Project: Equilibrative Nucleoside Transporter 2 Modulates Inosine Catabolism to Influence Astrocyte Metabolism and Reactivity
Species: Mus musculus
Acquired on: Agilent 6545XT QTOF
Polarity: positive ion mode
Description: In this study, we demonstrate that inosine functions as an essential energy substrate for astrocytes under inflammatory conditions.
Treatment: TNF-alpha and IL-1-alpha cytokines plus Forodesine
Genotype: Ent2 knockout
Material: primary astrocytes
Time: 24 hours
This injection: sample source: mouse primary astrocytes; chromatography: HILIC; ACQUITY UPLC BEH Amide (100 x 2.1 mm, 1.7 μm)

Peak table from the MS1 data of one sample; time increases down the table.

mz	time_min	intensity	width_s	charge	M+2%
169.133	1.29	8.9e2	3	-	-
221.139	1.29	8.9e2	2	-	-
621.390	1.29	8.3e2	3	-	-
509.311	1.29	7.5e2	2	-	-
226.928	1.29	7.4e2	2	-	-
78.034	1.29	7.3e2	3	-	-
487.298	1.29	7.2e2	2	-	-
74.060	1.29	5.8e2	3	-	-
412.745	1.29	5.6e2	2	-	-
112.076	1.29	5.5e2	7	-	-
96.080	1.29	5.3e2	18	-	-
463.276	1.29	5.2e2	2	-	-
113.108	1.29	4.7e2	2	-	-
98.006	1.29	4.1e2	5	-	-
421.258	1.30	1.5e3	2	-	-
114.055	1.30	1.5e3	2	-	-
340.258	1.30	1.3e3	2	-	-
131.028	1.30	1.3e3	2	-	-
399.246	1.30	1.1e3	2	-	-
84.985	1.30	1.1e3	2	-	-
171.149	1.30	9.4e2	2	-	-
168.065	1.30	8.9e2	2	-	-
255.955	1.30	7.4e2	2	-	-
96.044	1.30	7.1e2	4	-	-
163.042	1.31	1.5e3	2	-	-
145.032	1.31	8.8e2	2	-	-
113.071	1.31	8.5e2	2	-	-
459.627	1.32	1.5e3	3	3	-
76.009	1.32	1.2e3	3	-	-
616.862	1.32	1.1e3	2	-	-
438.279	1.32	1.0e3	2	-	-
594.849	1.32	9.6e2	2	2	-
299.985	1.32	9.2e2	9	-	-
638.875	1.32	9.1e2	2	2	-
495.806	1.32	8.9e2	2	-	-
182.190	1.32	8.5e2	3	-	-
539.832	1.32	8.3e2	2	-	-
451.779	1.32	7.9e2	2	-	-
517.819	1.32	7.9e2	2	-	-
591.704	1.32	7.7e2	2	3	-
473.793	1.32	7.2e2	2	-	-
572.835	1.32	7.1e2	3	-	-
550.823	1.32	6.6e2	2	-	-
416.265	1.32	6.5e2	3	-	-
444.951	1.32	6.3e2	2	-	-
661.390	1.32	5.7e2	2	-	-
528.809	1.32	5.0e2	2	-	-
577.030	1.33	1.3e3	2	-	-
562.690	1.33	1.3e3	2	3	-
533.673	1.33	1.3e3	2	-	-
834.514	1.33	1.3e3	2	2	-
489.647	1.33	8.6e2	3	-	-
199.054	1.33	8.3e2	3	-	-
87.045	1.33	8.2e2	11	-	-
468.627	1.33	6.5e2	2	3	-
856.528	1.33	6.0e2	2	2	-
577.698	1.33	5.8e2	2	-	-
453.951	1.33	5.3e2	2	-	-
140.937	1.33	4.8e2	4	-	-
483.636	1.33	4.5e2	3	-	-
272.975	1.33	7.4e2	8	-	-
285.097	1.33	6.7e2	3	-	-
168.011	1.33	6.6e2	2	-	-
226.101	1.33	6.0e2	2	-	-
282.191	1.33	5.6e2	3	-	-
146.925	1.33	3.0e2	5	-	-
180.102	1.33	2.8e2	2	-	-
108.989	1.34	1.3e3	4	-	-
267.145	1.34	7.2e2	4	-	-
110.060	1.34	5.3e2	12	-	-
105.954	1.34	5.1e2	8	-	-
184.006	1.34	3.7e2	2	-	-
316.284	1.34	3.6e2	2	-	-
193.122	1.34	3.3e2	9	-	-
171.101	1.34	2.8e2	3	-	-
100.040	1.35	1.2e3	6	-	-
183.102	1.35	5.8e2	21	-	-
222.113	1.35	5.0e2	11	-	-
378.104	1.35	3.5e2	2	-	-
269.135	1.35	3.0e2	2	-	-
149.096	1.35	2.9e2	3	-	-
138.938	1.36	8.7e2	6	-	-
527.661	1.36	4.2e2	7	-	-
608.846	1.36	3.3e2	3	-	-
738.446	1.37	1.6e3	5	2	-
496.303	1.37	1.5e3	4	2	-
132.065	1.37	1.2e3	7	-	-
531.817	1.37	6.0e2	4	2	-
213.103	1.37	5.8e2	8	-	-
597.855	1.37	4.9e2	3	-	-
804.485	1.37	4.9e2	3	-	-
586.832	1.37	4.9e2	4	-	-
98.071	1.37	4.6e2	13	-	-
487.789	1.37	3.9e2	4	-	-
652.873	1.37	3.9e2	3	-	-
415.210	1.37	3.3e2	5	-	-
318.939	1.37	3.3e2	5	-	-
213.033	1.37	3.2e2	3	-	-
82.998	1.37	2.9e2	5	-	-
587.033	1.38	9.5e2	3	3	-
